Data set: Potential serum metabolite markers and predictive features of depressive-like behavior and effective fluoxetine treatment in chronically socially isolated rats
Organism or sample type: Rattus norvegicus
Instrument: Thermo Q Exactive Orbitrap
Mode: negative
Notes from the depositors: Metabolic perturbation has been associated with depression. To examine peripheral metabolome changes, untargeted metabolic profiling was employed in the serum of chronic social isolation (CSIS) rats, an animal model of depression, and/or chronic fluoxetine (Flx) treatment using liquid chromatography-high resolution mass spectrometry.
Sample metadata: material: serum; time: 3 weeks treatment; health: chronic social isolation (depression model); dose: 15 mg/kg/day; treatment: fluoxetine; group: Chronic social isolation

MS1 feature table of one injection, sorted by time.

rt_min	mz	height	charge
6.76	247.0825	3.5e4	-
6.76	93.0101	3.4e4	-
6.76	163.9091	3.3e4	-
6.82	326.0877	1.2e5	-
6.82	182.9974	1.1e5	-
6.82	134.8958	5.7e4	-
6.82	256.0674	3.3e4	-
6.82	217.0528	2.2e4	-
6.87	750.5444	5.5e5	1
6.87	748.5289	5.2e5	1
6.87	181.0374	3.5e5	-
6.87	746.5128	2.1e5	-
6.87	778.5753	2.0e5	1
6.87	203.0375	1.7e5	-
6.87	445.0773	1.6e5	-
6.87	774.5445	1.4e5	-
6.87	776.5600	1.4e5	-
6.87	266.0700	8.9e4	-
6.87	197.0672	6.9e4	-
6.87	142.9830	5.9e4	-
6.87	806.6063	4.0e4	1
6.87	115.0219	3.7e4	-
6.87	267.0733	3.5e4	-
6.87	219.0320	2.2e4	-
6.87	454.1565	1.2e4	-
6.93	278.1243	4.8e5	1
6.93	92.0351	3.6e5	-
6.93	722.5130	2.9e5	1
6.93	158.0832	1.1e5	-
6.93	341.1198	1.1e5	1
6.93	284.1381	2.7e4	-
6.93	369.0826	1.5e4	-
6.93	217.9767	9.9e3	-
6.99	766.5398	3.8e5	1
6.99	173.9982	3.1e5	2
6.99	179.0028	2.5e5	-
6.99	214.9744	1.9e5	-
6.99	883.5345	1.9e5	1
6.99	764.5238	1.1e5	1
6.99	428.9588	9.2e4	-
